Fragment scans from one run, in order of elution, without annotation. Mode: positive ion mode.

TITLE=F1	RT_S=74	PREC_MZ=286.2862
Peak|mass/charge|I(rel)
1|90.0623|100
2|118.0269|95
3|177.1408|91
4|201.1874|59
5|243.2271|64
6|249.1930|91
7|256.9956|86
8|261.2425|100

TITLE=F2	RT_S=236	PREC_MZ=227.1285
Peak|mass/charge|I(rel)
1|97.9918|6
2|99.9677|5
3|114.9755|5
4|142.9698|5
5|163.9395|12
6|183.9661|7
7|184.1282|6
8|186.1053|6
9|186.9579|10
10|195.1147|6
11|202.8703|7
12|203.1077|8
13|225.1055|5
14|227.1266|100

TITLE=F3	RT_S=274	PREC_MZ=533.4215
Peak|mass/charge|I(rel)
1|102.0698|14
2|155.1028|14
3|171.1044|11
4|221.1315|12
5|240.2334|100
6|241.2316|38
7|309.9180|14
8|353.2066|11
9|365.2682|14
10|381.2407|40
11|382.2395|15
12|399.2514|46
13|452.0880|12
14|484.3049|23

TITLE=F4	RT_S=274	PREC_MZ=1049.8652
Peak|mass/charge|I(rel)
1|299.3012|4
2|300.3125|4
3|343.2921|4
4|365.2765|100
5|366.2809|34
6|367.2882|6
7|533.4050|10
8|707.5665|48
9|708.5681|17
10|709.5670|5
11|1046.8604|4
12|1047.3524|6
13|1047.8346|4
14|1049.8502|32

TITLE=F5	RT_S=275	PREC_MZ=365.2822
Peak|mass/charge|I(rel)
1|126.0506|3
2|240.2322|11
3|241.2480|2
4|262.2128|9
5|263.2232|2
6|307.2698|17
7|311.1655|2
8|319.2449|3
9|321.2978|4
10|362.1896|2
11|362.2669|3
12|362.7720|3
13|362.8066|2
14|365.2771|100

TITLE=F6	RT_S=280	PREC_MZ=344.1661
Peak|mass/charge|I(rel)
1|110.9775|5
2|153.0177|5
3|163.0736|15
4|240.2314|100
5|241.2352|27
6|242.2372|6
7|300.9092|5

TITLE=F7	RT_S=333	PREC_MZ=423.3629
Peak|mass/charge|I(rel)
1|95.0891|3
2|109.0992|3
3|131.9764|3
4|194.8774|3
5|228.9377|3
6|241.1216|4
7|244.9214|3
8|252.9261|3
9|292.2642|3
10|320.0876|3
11|320.2956|100
12|321.2980|38
13|341.2561|3
14|382.1640|4

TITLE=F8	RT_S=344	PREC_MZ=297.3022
Peak|mass/charge|I(rel)
1|95.0812|22
2|99.0495|22
3|154.9098|20
4|169.1233|20
5|173.1625|28
6|177.1699|28
7|213.9150|24
8|226.0371|28
9|239.2345|18
10|257.2476|58
11|257.3176|20
12|273.8757|24
13|297.2990|100

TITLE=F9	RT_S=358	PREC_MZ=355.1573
Peak|mass/charge|I(rel)
1|107.0832|7
2|152.0161|6
3|254.2137|8
4|310.9063|7
5|331.3078|7
6|339.2978|8
7|355.1522|100

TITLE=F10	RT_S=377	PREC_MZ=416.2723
Peak|mass/charge|I(rel)
1|99.0929|5
2|133.0817|5
3|151.0957|30
4|152.0956|5
5|182.9050|6
6|249.1049|6
7|263.1288|6
8|319.2852|100
9|320.2879|12
10|321.2896|4
11|336.3191|6
12|373.0647|6
13|375.1682|6
14|382.0967|5

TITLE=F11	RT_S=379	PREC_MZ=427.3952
Peak|mass/charge|I(rel)
1|123.0141|4
2|159.0323|3
3|221.1382|3
4|322.3114|3
5|323.3221|5
6|324.3260|100
7|324.3847|3
8|325.2092|2
9|325.2877|3
10|325.3315|27
11|326.3441|4
12|361.7967|4
13|427.3902|20

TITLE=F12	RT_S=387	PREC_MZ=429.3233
Peak|mass/charge|I(rel)
1|172.9899|20
2|241.2110|17
3|281.1154|16
4|324.3263|100
5|325.3306|29
6|427.3850|11

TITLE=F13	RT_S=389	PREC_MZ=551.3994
Peak|mass/charge|I(rel)
1|133.0874|10
2|177.1170|8
3|313.7450|11
4|425.1517|9
5|451.3526|20
6|468.0580|10
7|468.3906|50
8|469.3922|21
9|469.7499|8
10|473.3438|100
11|474.3492|17
12|475.3520|10
13|537.9910|10
14|542.8776|8

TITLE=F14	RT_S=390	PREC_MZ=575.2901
Peak|mass/charge|I(rel)
1|155.0955|9
2|177.1091|7
3|211.2059|7
4|239.0833|8
5|283.2495|8
6|383.2507|7
7|471.3369|10
8|489.1867|9
9|495.3326|9
10|495.3981|11
11|496.4203|22
12|497.4235|12
13|498.4305|7
14|575.2834|100

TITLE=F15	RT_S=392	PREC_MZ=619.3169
Peak|mass/charge|I(rel)
1|102.0638|7
2|133.0843|9
3|146.0937|8
4|168.1036|7
5|177.1119|14
6|221.1382|7
7|239.0875|10
8|260.7285|9
9|283.2607|14
10|353.9994|8
11|499.3597|8
12|500.3502|8
13|539.4138|8
14|619.3099|100

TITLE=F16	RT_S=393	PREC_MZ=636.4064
Peak|mass/charge|I(rel)
1|117.0914|16
2|144.0773|14
3|177.1118|20
4|212.1344|9
5|221.1367|10
6|283.2644|24
7|370.9291|10
8|371.2300|12
9|539.4161|32
10|544.7543|11
11|556.4440|100
12|557.4473|41
13|559.4645|10
14|561.3978|15

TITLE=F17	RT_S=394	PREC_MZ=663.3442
Peak|mass/charge|I(rel)
1|102.0678|8
2|133.0894|8
3|161.1199|8
4|177.1097|9
5|239.0820|12
6|257.2451|9
7|283.2621|12
8|300.8505|8
9|543.3902|12
10|544.3925|8
11|563.4018|11
12|583.4396|15
13|584.4671|8
14|663.3367|100

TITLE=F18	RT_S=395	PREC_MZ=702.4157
Peak|mass/charge|I(rel)
1|124.0800|12
2|133.0880|10
3|146.0913|15
4|177.1127|10
5|221.1403|11
6|261.7697|9
7|265.1662|14
8|283.2629|26
9|382.0931|9
10|605.4217|100
11|606.4279|29
12|607.0274|13
13|607.4321|14
14|627.4575|9

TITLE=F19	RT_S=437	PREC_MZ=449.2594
Peak|mass/charge|I(rel)
1|145.0551|7
2|203.1452|6
3|227.9543|5
4|239.1468|5
5|340.8485|5
6|347.3096|5
7|352.7887|5
8|365.1206|6
9|369.2969|100
10|370.3011|24
11|379.1973|6
12|380.1953|5
13|421.7807|5
14|449.2590|13

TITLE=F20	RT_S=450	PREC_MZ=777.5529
Peak|mass/charge|I(rel)
1|102.0668|7
2|122.0588|7
3|155.1004|7
4|240.1037|7
5|309.2745|8
6|322.2429|7
7|429.1743|6
8|582.3555|7
9|737.6427|7
10|769.5471|7
11|773.8670|7
12|774.1888|11
13|775.5500|7
14|777.5436|100

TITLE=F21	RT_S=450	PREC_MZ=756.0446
Peak|mass/charge|I(rel)
1|102.0691|13
2|133.0856|39
3|134.0911|16
4|141.1144|10
5|164.1013|13
6|168.1062|12
7|177.1116|22
8|199.1215|12
9|283.2611|22
10|311.3008|12
11|377.2082|14
12|410.7797|10
13|504.7696|10
14|756.0354|100

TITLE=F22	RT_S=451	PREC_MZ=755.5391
Peak|mass/charge|I(rel)
1|117.0889|5
2|124.0788|6
3|133.0860|20
4|155.0979|5
5|161.0442|6
6|166.0938|10
7|175.0959|6
8|227.2043|6
9|283.2627|21
10|284.2672|6
11|656.6983|5
12|689.8196|5
13|747.0178|6
14|755.5307|100

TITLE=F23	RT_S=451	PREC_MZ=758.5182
Peak|mass/charge|I(rel)
1|102.0658|7
2|111.0717|8
3|131.0734|7
4|133.0855|17
5|219.1232|7
6|243.1229|8
7|283.2638|20
8|480.8019|7
9|727.4938|7
10|755.5315|100
11|756.0364|68
12|756.1142|10
13|756.5308|43
14|758.5134|39

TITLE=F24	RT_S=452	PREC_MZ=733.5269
Peak|mass/charge|I(rel)
1|124.0784|4
2|127.1472|4
3|133.0851|12
4|155.0979|3
5|221.1358|5
6|282.2097|3
7|633.4536|4
8|725.0018|3
9|725.4156|4
10|725.5032|3
11|726.0229|4
12|727.4885|3
13|731.4635|3
14|733.5181|100

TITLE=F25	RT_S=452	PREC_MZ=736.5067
Peak|mass/charge|I(rel)
1|124.0790|5
2|133.0844|16
3|144.0745|5
4|177.1103|13
5|188.1040|8
6|474.2764|5
7|643.4883|5
8|725.0054|6
9|726.0102|6
10|727.9712|6
11|733.5164|62
12|734.0206|100
13|734.5240|37
14|736.4999|39

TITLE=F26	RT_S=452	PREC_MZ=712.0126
Peak|mass/charge|I(rel)
1|133.0848|22
2|137.1024|8
3|144.9137|9
4|146.0912|8
5|177.1118|13
6|187.0856|8
7|265.1653|10
8|283.2612|16
9|289.1622|12
10|517.1956|8
11|690.9741|8
12|703.4824|11
13|709.1481|8
14|712.0040|100

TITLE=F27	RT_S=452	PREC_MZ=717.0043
Peak|mass/charge|I(rel)
1|133.0848|13
2|142.0962|8
3|146.0912|8
4|177.1143|11
5|283.2661|20
6|284.2710|9
7|311.2914|13
8|589.4400|15
9|591.4384|11
10|713.9838|100
11|714.4852|60
12|714.9934|35
13|715.1476|11
14|715.4899|23

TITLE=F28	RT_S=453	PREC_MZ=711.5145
Peak|mass/charge|I(rel)
1|133.0848|8
2|134.0836|4
3|177.1103|4
4|178.1186|5
5|199.1187|3
6|221.1371|4
7|283.2640|4
8|311.2963|3
9|377.2201|4
10|589.4408|3
11|628.4905|4
12|629.4962|4
13|703.4915|5
14|711.5048|100

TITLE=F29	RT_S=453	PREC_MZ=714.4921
Peak|mass/charge|I(rel)
1|124.0790|7
2|133.0852|32
3|155.1062|5
4|178.1204|6
5|199.1299|5
6|283.1725|5
7|283.2639|14
8|311.2896|9
9|633.4578|16
10|705.9701|6
11|706.4903|5
12|711.5049|100
13|712.0089|64
14|712.5055|68

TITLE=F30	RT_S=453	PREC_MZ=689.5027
Peak|mass/charge|I(rel)
1|117.0905|37
2|133.0864|100
3|157.0776|28
4|177.1146|71
5|311.3073|44
6|377.2083|35
7|477.7597|22
8|551.2887|22
9|589.4335|43
10|590.4257|45
11|680.9796|57
12|681.4671|56
13|681.9731|37
14|686.5367|27

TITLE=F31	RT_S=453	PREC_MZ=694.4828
Peak|mass/charge|I(rel)
1|124.0820|17
2|144.0764|12
3|177.1101|12
4|289.1657|14
5|311.2903|12
6|526.5883|11
7|613.8651|10
8|690.9962|13
9|691.3671|28
10|691.4374|14
11|691.9667|100
12|692.3675|26
13|692.4717|82
14|692.9745|70

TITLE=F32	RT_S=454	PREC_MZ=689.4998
Peak|mass/charge|I(rel)
1|117.0912|2
2|133.0835|5
3|155.0979|3
4|177.1128|2
5|221.1339|2
6|377.2116|3
7|589.4173|3
8|591.4517|2
9|611.4716|2
10|680.9682|5
11|681.4739|3
12|686.5024|3
13|687.5394|3
14|689.4922|100

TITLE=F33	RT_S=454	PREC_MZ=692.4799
Peak|mass/charge|I(rel)
1|117.0892|5
2|127.1495|4
3|131.0722|6
4|133.0854|10
5|177.1100|6
6|189.1143|5
7|289.1623|5
8|375.2037|6
9|680.9766|10
10|681.9832|5
11|689.4916|100
12|689.9926|69
13|690.4962|32
14|692.4717|53

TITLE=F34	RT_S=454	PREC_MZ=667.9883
Peak|mass/charge|I(rel)
1|133.0863|70
2|166.0896|54
3|177.1123|82
4|199.0990|27
5|224.1728|27
6|289.1605|29
7|479.2340|27
8|502.8507|30
9|559.7797|27
10|584.4579|45
11|589.4250|53
12|650.4418|30
13|659.4680|100
14|661.4451|42

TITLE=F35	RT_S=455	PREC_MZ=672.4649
Peak|mass/charge|I(rel)
1|276.1507|5
2|284.1670|6
3|333.1848|5
4|479.2383|5
5|560.3442|8
6|589.4228|7
7|635.2991|5
8|660.4179|5
9|661.4438|11
10|668.4797|12
11|668.9821|18
12|669.9593|100
13|670.4594|69
14|670.9597|33

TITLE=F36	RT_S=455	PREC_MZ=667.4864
Peak|mass/charge|I(rel)
1|124.0816|4
2|133.0865|6
3|166.0856|4
4|175.0986|4
5|177.1114|6
6|221.1390|3
7|427.2983|3
8|584.4783|5
9|589.4279|3
10|658.9666|6
11|659.4695|4
12|659.9624|4
13|661.4493|4
14|667.4795|100

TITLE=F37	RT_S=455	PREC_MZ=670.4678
Peak|mass/charge|I(rel)
1|102.0678|7
2|117.0898|5
3|133.0852|19
4|177.1113|5
5|311.2988|6
6|333.1865|8
7|377.2111|6
8|658.9695|8
9|659.9640|6
10|667.2444|5
11|667.4800|100
12|667.9768|73
13|668.4787|52
14|670.4586|49

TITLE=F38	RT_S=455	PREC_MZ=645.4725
Peak|mass/charge|I(rel)
1|95.0851|5
2|102.0678|5
3|124.0790|5
4|133.0849|8
5|155.1772|7
6|177.1134|9
7|178.1133|6
8|309.2256|5
9|326.2094|5
10|636.9390|5
11|637.4583|8
12|639.4366|5
13|642.4999|6
14|645.4675|100

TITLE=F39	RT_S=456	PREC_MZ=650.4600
Peak|mass/charge|I(rel)
1|144.0773|7
2|265.1711|5
3|333.1962|6
4|371.2354|6
5|375.2377|6
6|630.9269|6
7|639.4251|11
8|640.4258|7
9|646.4692|10
10|646.9658|13
11|647.4733|10
12|647.9438|100
13|648.4470|71
14|648.9465|24

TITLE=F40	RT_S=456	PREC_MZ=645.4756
Peak|mass/charge|I(rel)
1|113.1332|30
2|124.0804|38
3|133.0859|100
4|177.1113|62
5|221.1353|27
6|289.1521|25
7|636.9526|60
8|637.4518|46
9|637.9534|30
10|639.4401|26
11|639.9382|27
12|642.4742|39
13|642.5148|27
14|643.5241|30

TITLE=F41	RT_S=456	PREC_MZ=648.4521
Peak|mass/charge|I(rel)
1|117.0913|5
2|133.0866|10
3|177.1127|8
4|239.1481|4
5|313.3099|4
6|377.2094|4
7|441.3145|5
8|606.0724|5
9|636.9597|14
10|637.4515|8
11|645.4666|100
12|645.9680|96
13|646.4712|49
14|648.4467|82

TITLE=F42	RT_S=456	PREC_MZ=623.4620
Peak|mass/charge|I(rel)
1|102.0678|5
2|133.0842|16
3|144.0773|5
4|146.0936|5
5|169.1931|7
6|221.1409|5
7|239.1527|6
8|283.2694|6
9|395.1082|5
10|589.3619|5
11|614.9346|13
12|615.4409|7
13|618.8932|5
14|623.4535|100

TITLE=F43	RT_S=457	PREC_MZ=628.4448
Peak|mass/charge|I(rel)
1|97.1025|5
2|111.0717|5
3|113.0627|5
4|133.0857|11
5|221.1438|5
6|311.3044|6
7|333.1855|9
8|422.2623|6
9|516.3127|8
10|624.9576|12
11|625.3973|9
12|625.9308|100
13|626.4333|76
14|626.9328|33

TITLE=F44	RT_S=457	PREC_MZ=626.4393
Peak|mass/charge|I(rel)
1|124.0798|5
2|133.0851|9
3|177.1135|10
4|361.7395|4
5|421.2497|5
6|502.8150|5
7|614.9407|11
8|615.4366|23
9|615.9426|7
10|617.4113|10
11|623.4542|100
12|623.9553|87
13|624.4586|49
14|626.4330|75

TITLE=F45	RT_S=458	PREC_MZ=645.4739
Peak|mass/charge|I(rel)
1|98.9822|8
2|133.0875|19
3|177.1126|15
4|270.2423|9
5|317.9602|12
6|408.3094|10
7|421.2090|8
8|520.1932|10
9|636.9545|16
10|642.5306|14
11|642.7551|8
12|643.0841|8
13|643.4205|15
14|645.4645|100

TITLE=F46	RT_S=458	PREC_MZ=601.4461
Peak|mass/charge|I(rel)
1|124.0814|8
2|133.0854|10
3|166.0964|4
4|176.1341|4
5|177.1123|7
6|527.2957|4
7|592.9303|13
8|593.4160|7
9|593.9338|5
10|595.9054|6
11|596.9641|5
12|598.4909|9
13|599.4914|5
14|601.4406|100

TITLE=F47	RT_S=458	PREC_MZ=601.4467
Peak|mass/charge|I(rel)
1|124.0823|4
2|133.0870|4
3|177.1141|6
4|313.3110|2
5|333.1930|2
6|377.2382|3
7|421.2358|2
8|592.9249|7
9|593.4302|12
10|593.9224|3
11|595.4056|4
12|595.9034|3
13|598.4778|3
14|601.4410|100

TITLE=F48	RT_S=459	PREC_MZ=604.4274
Peak|mass/charge|I(rel)
1|133.0865|17
2|177.1125|12
3|295.6797|8
4|377.2161|6
5|592.9236|15
6|593.4309|11
7|593.9382|11
8|594.4280|8
9|595.4093|7
10|595.9098|8
11|601.4379|100
12|601.9402|88
13|602.4444|50
14|604.4198|75

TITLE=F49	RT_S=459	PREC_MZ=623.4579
Peak|mass/charge|I(rel)
1|102.0678|8
2|133.0841|13
3|134.0883|5
4|161.0771|6
5|176.1051|7
6|188.9039|6
7|207.0200|6
8|311.2498|6
9|503.3013|6
10|614.9387|10
11|615.9237|8
12|617.4191|6
13|620.7164|6
14|623.4520|100

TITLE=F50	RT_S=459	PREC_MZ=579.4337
Peak|mass/charge|I(rel)
1|102.0658|12
2|133.0867|6
3|144.0773|7
4|177.1171|8
5|329.8608|7
6|408.3457|6
7|532.7105|6
8|570.9112|21
9|571.4084|13
10|571.9171|9
11|573.3897|10
12|573.9058|10
13|574.9000|6
14|579.4269|100

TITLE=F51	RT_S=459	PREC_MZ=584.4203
Peak|mass/charge|I(rel)
1|102.0702|6
2|142.1698|7
3|144.0782|6
4|199.1160|6
5|309.1929|10
6|357.3365|9
7|461.7711|6
8|573.3917|14
9|580.8502|6
10|580.9251|7
11|581.4212|8
12|581.9058|100
13|582.4025|71
14|582.9062|26

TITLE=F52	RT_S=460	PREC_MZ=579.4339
Peak|mass/charge|I(rel)
1|102.0659|2
2|133.0885|5
3|142.0917|2
4|146.0933|3
5|177.1133|7
6|375.2098|3
7|377.2106|2
8|570.9128|22
9|571.4164|14
10|571.9169|6
11|573.3923|7
12|573.8913|3
13|574.3760|3
14|579.4270|100

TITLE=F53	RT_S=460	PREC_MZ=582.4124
Peak|mass/charge|I(rel)
1|102.0659|7
2|133.0859|17
3|177.1127|12
4|295.6866|8
5|333.1901|7
6|570.9174|23
7|571.4128|23
8|571.9113|11
9|573.3928|20
10|573.8975|12
11|579.4277|89
12|579.9297|69
13|580.4302|42
14|582.4073|100

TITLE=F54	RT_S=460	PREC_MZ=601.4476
Peak|mass/charge|I(rel)
1|133.0866|13
2|134.0884|6
3|317.7018|6
4|365.1396|7
5|377.1970|6
6|470.8453|6
7|561.1497|7
8|592.9329|11
9|593.4307|16
10|595.5544|6
11|598.4374|14
12|598.4775|13
13|599.3639|6
14|601.4388|100

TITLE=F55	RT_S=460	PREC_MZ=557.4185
Peak|mass/charge|I(rel)
1|124.0802|7
2|133.0848|7
3|155.1055|4
4|177.1126|6
5|285.0124|8
6|317.7089|4
7|355.0680|5
8|371.1009|8
9|373.1011|6
10|548.9011|21
11|549.4019|19
12|551.3716|7
13|551.8916|6
14|557.4155|100

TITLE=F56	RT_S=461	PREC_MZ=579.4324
Peak|mass/charge|I(rel)
1|124.0791|3
2|133.0861|9
3|155.0992|3
4|177.1118|7
5|377.2205|5
6|391.1939|3
7|458.7750|3
8|491.1587|3
9|570.9099|18
10|571.4175|19
11|571.9185|9
12|573.3936|11
13|573.8964|5
14|579.4254|100

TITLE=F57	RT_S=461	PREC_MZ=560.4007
Peak|mass/charge|I(rel)
1|133.0860|26
2|221.1358|14
3|227.2002|9
4|276.1573|9
5|313.3094|8
6|548.8979|51
7|549.4033|23
8|549.8989|14
9|551.3784|18
10|551.8695|16
11|557.4128|85
12|557.9155|88
13|558.4170|60
14|560.3937|100

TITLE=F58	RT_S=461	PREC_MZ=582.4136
Peak|mass/charge|I(rel)
1|117.0892|12
2|133.0875|24
3|134.0929|11
4|256.8841|11
5|459.2776|11
6|570.9178|25
7|571.4137|33
8|571.9279|12
9|573.3969|18
10|579.0450|12
11|579.4263|68
12|579.9258|100
13|580.4268|54
14|582.4091|65

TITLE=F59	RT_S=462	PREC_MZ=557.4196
Peak|mass/charge|I(rel)
1|133.0866|7
2|134.0906|4
3|177.1171|6
4|232.1366|4
5|357.3393|4
6|385.8213|3
7|386.3057|4
8|421.2391|4
9|548.9006|21
10|549.4002|25
11|549.9075|11
12|551.3849|4
13|551.8729|7
14|557.4144|100

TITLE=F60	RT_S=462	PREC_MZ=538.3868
Peak|mass/charge|I(rel)
1|102.0665|12
2|133.0847|15
3|177.1183|15
4|309.1872|13
5|526.8862|53
6|527.3850|52
7|527.8889|16
8|529.3667|36
9|529.8627|17
10|530.3609|17
11|535.3998|100
12|535.9026|97
13|536.4064|47
14|538.3806|99

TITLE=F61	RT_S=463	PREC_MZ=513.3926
Peak|mass/charge|I(rel)
1|124.0791|6
2|186.0837|7
3|195.1189|8
4|218.9734|6
5|359.2408|6
6|395.2233|14
7|504.8754|89
8|505.3764|41
9|505.8766|14
10|506.3760|12
11|507.3512|28
12|507.8531|8
13|508.3461|11
14|513.3882|100

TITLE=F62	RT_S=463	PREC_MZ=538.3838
Peak|mass/charge|I(rel)
1|133.0850|45
2|177.1112|28
3|318.2087|13
4|377.2123|14
5|526.8884|76
6|527.3912|34
7|527.8786|17
8|528.3883|20
9|529.3679|59
10|529.8620|38
11|535.4017|100
12|535.8987|70
13|536.3982|26
14|538.3803|64

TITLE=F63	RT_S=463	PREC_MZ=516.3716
Peak|mass/charge|I(rel)
1|221.1382|21
2|384.2324|17
3|504.8737|83
4|505.3758|100
5|505.8790|23
6|506.3703|26
7|507.3537|43
8|507.8530|37
9|508.3582|18
10|508.8518|23
11|513.3867|67
12|513.8892|93
13|514.3926|48
14|516.3676|79

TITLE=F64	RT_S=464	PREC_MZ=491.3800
Peak|mass/charge|I(rel)
1|102.0659|9
2|124.0785|15
3|225.2563|10
4|362.2260|10
5|373.2127|9
6|377.2123|9
7|460.8471|10
8|482.8624|100
9|483.3596|45
10|483.8682|45
11|484.3539|9
12|485.3403|30
13|485.8377|26
14|486.3474|19

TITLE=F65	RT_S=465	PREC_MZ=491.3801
Peak|mass/charge|I(rel)
1|133.0875|18
2|177.1123|8
3|261.1782|7
4|313.3136|10
5|362.2188|18
6|366.2799|8
7|386.3153|9
8|482.8613|91
9|483.3616|100
10|483.8629|27
11|485.3334|35
12|485.8388|30
13|486.8588|7
14|491.3733|96

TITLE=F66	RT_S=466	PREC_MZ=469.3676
Peak|mass/charge|I(rel)
1|133.0886|12
2|144.0773|9
3|298.1654|10
4|340.2066|14
5|342.2628|8
6|363.8008|9
7|452.3314|13
8|452.8292|13
9|460.8502|100
10|461.3491|21
11|461.8578|24
12|462.3434|12
13|463.3265|40
14|463.8283|49

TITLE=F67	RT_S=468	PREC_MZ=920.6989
Peak|mass/charge|I(rel)
1|227.2013|32
2|229.9173|30
3|247.9333|33
4|283.2621|35
5|311.2950|82
6|321.9306|72
7|341.9378|36
8|431.9465|35
9|543.9631|66
10|545.9576|30
11|565.9601|55
12|677.9731|77
13|789.9860|100
14|920.6880|72

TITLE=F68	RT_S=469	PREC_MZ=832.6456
Peak|mass/charge|I(rel)
1|133.0868|9
2|167.1743|5
3|177.1099|8
4|232.1319|5
5|251.0418|5
6|283.2628|8
7|312.2992|7
8|357.3364|6
9|496.5045|6
10|618.3755|6
11|646.6747|5
12|815.6099|13
13|828.1575|6
14|832.6360|100

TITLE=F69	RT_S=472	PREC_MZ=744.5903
Peak|mass/charge|I(rel)
1|124.0878|6
2|166.0963|6
3|283.2602|8
4|292.8417|6
5|309.1763|6
6|311.2933|8
7|341.2003|7
8|353.2199|6
9|375.7072|6
10|503.3038|7
11|671.9166|7
12|727.5550|25
13|728.5563|10
14|744.5861|100

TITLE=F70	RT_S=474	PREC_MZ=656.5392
Peak|mass/charge|I(rel)
1|166.0940|11
2|254.1354|9
3|269.2760|9
4|313.3110|14
5|389.1834|9
6|415.2650|9
7|469.2763|10
8|509.6820|9
9|529.3525|11
10|550.3233|11
11|594.2620|9
12|639.5062|41
13|640.5117|14
14|656.5299|100

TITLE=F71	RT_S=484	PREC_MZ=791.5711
Peak|mass/charge|I(rel)
1|89.0576|19
2|133.0876|100
3|166.0990|20
4|177.1113|45
5|179.1212|26
6|219.1183|21
7|255.2289|22
8|283.2597|44
9|297.2851|18
10|309.1837|18
11|309.2851|30
12|389.1949|21
13|731.4516|18
14|788.5695|23

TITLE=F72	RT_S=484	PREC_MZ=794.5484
Peak|mass/charge|I(rel)
1|134.0883|9
2|144.0725|9
3|155.0954|14
4|175.1009|8
5|178.1212|9
6|283.2649|14
7|667.4258|9
8|748.7156|9
9|776.3902|8
10|784.0538|11
11|791.5646|100
12|792.0648|71
13|792.5607|23
14|794.5419|68

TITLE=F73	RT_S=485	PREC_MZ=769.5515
Peak|mass/charge|I(rel)
1|102.0678|7
2|133.0862|17
3|155.1008|8
4|177.1100|16
5|178.1133|7
6|221.1444|7
7|349.1756|9
8|560.1561|8
9|640.1391|7
10|682.5496|8
11|761.6696|8
12|764.0121|7
13|767.1131|8
14|769.5543|100

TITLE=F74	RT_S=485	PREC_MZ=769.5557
Peak|mass/charge|I(rel)
1|102.0664|10
2|107.9655|5
3|122.0632|5
4|133.0852|17
5|155.0955|4
6|177.1116|11
7|259.1932|5
8|283.2624|10
9|606.4007|5
10|681.9370|5
11|761.0443|7
12|761.5381|6
13|767.0919|5
14|769.5460|100

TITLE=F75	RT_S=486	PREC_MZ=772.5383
Peak|mass/charge|I(rel)
1|124.9421|10
2|133.0876|13
3|146.0913|10
4|155.0979|9
5|177.1064|10
6|190.1164|9
7|283.2608|10
8|309.2860|8
9|311.2969|14
10|523.4679|9
11|769.5469|100
12|770.0485|90
13|770.5486|48
14|772.5281|29

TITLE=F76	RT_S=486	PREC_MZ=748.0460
Peak|mass/charge|I(rel)
1|117.0907|70
2|124.0768|34
3|133.0865|100
4|135.1054|40
5|144.0754|55
6|166.0964|37
7|177.1109|92
8|311.2946|52
9|369.9800|37
10|373.9716|45
11|436.0511|36
12|707.2383|36
13|739.5050|47
14|745.4405|34

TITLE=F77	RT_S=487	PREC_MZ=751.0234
Peak|mass/charge|I(rel)
1|90.0604|9
2|133.0874|21
3|144.0749|21
4|177.1106|15
5|188.1041|9
6|493.3685|9
7|664.7268|10
8|747.5317|74
9|747.8313|10
10|748.0335|100
11|748.1825|11
12|748.5340|55
13|749.0399|18
14|751.0198|24

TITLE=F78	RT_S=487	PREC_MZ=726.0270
Peak|mass/charge|I(rel)
1|124.0812|6
2|133.0863|31
3|134.0882|9
4|164.1039|5
5|177.1150|13
6|178.1156|6
7|179.1256|5
8|222.1472|6
9|233.1736|5
10|283.2649|6
11|297.3125|5
12|309.1801|6
13|717.0181|7
14|726.0201|100

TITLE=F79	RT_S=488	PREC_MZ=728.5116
Peak|mass/charge|I(rel)
1|111.1179|9
2|133.0856|20
3|155.1004|7
4|177.1076|5
5|221.1327|9
6|421.2397|5
7|485.3424|4
8|717.0016|7
9|717.5110|6
10|725.5194|100
11|725.8725|4
12|726.0206|76
13|726.5244|50
14|726.8110|4

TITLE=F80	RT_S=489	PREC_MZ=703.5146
Peak|mass/charge|I(rel)
1|117.0902|2
2|133.0859|10
3|144.0797|3
4|146.0923|3
5|155.0996|3
6|177.1107|5
7|221.1456|3
8|601.4464|3
9|674.8684|3
10|695.0027|4
11|695.5016|4
12|696.4718|2
13|701.5609|3
14|703.5080|100

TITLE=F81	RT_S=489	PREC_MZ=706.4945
Peak|mass/charge|I(rel)
1|124.0813|4
2|133.0866|19
3|144.1012|4
4|178.1186|4
5|199.1299|4
6|210.1295|4
7|694.9891|5
8|695.5040|6
9|697.4768|8
10|703.5072|100
11|703.8376|4
12|704.0078|92
13|704.5110|29
14|706.4852|42

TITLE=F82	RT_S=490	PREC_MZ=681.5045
Peak|mass/charge|I(rel)
1|102.0685|53
2|117.0918|34
3|118.0938|39
4|124.0803|33
5|133.0858|100
6|134.0790|25
7|144.0772|47
8|146.0970|29
9|177.1126|58
10|221.1396|25
11|378.8084|24
12|672.9823|91
13|673.4786|37
14|675.9602|39

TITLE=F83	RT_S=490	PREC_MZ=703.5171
Peak|mass/charge|I(rel)
1|102.0694|10
2|113.1388|8
3|124.0812|9
4|133.0840|19
5|155.0954|7
6|190.1245|9
7|197.9701|7
8|256.2312|8
9|283.2623|9
10|379.3465|9
11|625.7737|7
12|699.9012|8
13|701.0202|9
14|703.5098|100

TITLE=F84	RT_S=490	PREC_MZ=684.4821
Peak|mass/charge|I(rel)
1|133.0848|19
2|134.0903|9
3|144.0778|12
4|177.1123|12
5|377.2139|5
6|657.3676|6
7|672.9586|8
8|673.4813|6
9|673.9827|10
10|675.4504|9
11|681.4950|88
12|681.9956|100
13|682.4968|41
14|684.4750|76

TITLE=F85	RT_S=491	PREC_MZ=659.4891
Peak|mass/charge|I(rel)
1|133.0853|8
2|146.0953|3
3|168.1114|3
4|177.1138|8
5|221.1418|2
6|311.2958|4
7|449.9519|3
8|648.4659|2
9|650.9666|10
10|651.4730|5
11|651.9706|3
12|653.4382|3
13|657.6058|3
14|659.4819|100

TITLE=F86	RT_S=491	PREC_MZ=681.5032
Peak|mass/charge|I(rel)
1|102.0683|6
2|127.1473|5
3|133.0855|15
4|176.0998|5
5|177.1107|6
6|354.2801|5
7|421.2336|4
8|642.4249|5
9|672.9868|4
10|673.4929|6
11|675.9742|5
12|677.3447|5
13|679.6182|7
14|681.4937|100

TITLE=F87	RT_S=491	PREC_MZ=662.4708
Peak|mass/charge|I(rel)
1|133.0858|26
2|144.0773|7
3|177.1118|6
4|243.1199|5
5|256.2281|5
6|331.1692|6
7|377.2180|5
8|650.9626|15
9|651.4709|9
10|653.9453|6
11|659.4802|100
12|659.9834|98
13|660.4883|48
14|660.5763|7

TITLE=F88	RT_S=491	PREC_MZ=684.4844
Peak|mass/charge|I(rel)
1|133.0872|15
2|164.1039|9
3|169.1984|8
4|177.1137|11
5|213.1723|7
6|311.3094|8
7|389.1871|8
8|673.9908|15
9|675.9587|10
10|681.4927|67
11|681.9963|100
12|682.2448|7
13|682.5013|27
14|682.6796|11

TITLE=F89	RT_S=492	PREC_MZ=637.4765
Peak|mass/charge|I(rel)
1|102.0654|3
2|107.9656|3
3|117.0873|3
4|124.0813|3
5|133.0872|7
6|177.1128|5
7|201.1128|3
8|221.1376|3
9|384.7211|3
10|443.4642|3
11|628.9668|5
12|629.4587|13
13|631.9427|3
14|637.4711|100

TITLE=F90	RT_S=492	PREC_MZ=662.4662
Peak|mass/charge|I(rel)
1|107.9676|6
2|133.0847|10
3|283.2632|6
4|311.2913|10
5|377.2085|7
6|650.9763|7
7|651.4760|7
8|651.9673|6
9|653.4558|7
10|659.4809|100
11|659.9836|88
12|660.4853|18
13|660.5765|7
14|662.4615|39

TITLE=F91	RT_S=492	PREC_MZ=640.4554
Peak|mass/charge|I(rel)
1|102.0739|8
2|133.0845|10
3|144.0766|5
4|155.1810|5
5|377.2074|7
6|628.9584|15
7|629.4565|8
8|629.9516|5
9|631.9249|10
10|637.4701|95
11|637.9702|100
12|638.3450|5
13|638.4707|34
14|640.4504|51

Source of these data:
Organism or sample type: Homo sapiens
Acquired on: maXis
Preparation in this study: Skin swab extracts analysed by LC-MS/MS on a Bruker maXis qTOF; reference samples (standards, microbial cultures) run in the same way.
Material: skin swab
Dataset: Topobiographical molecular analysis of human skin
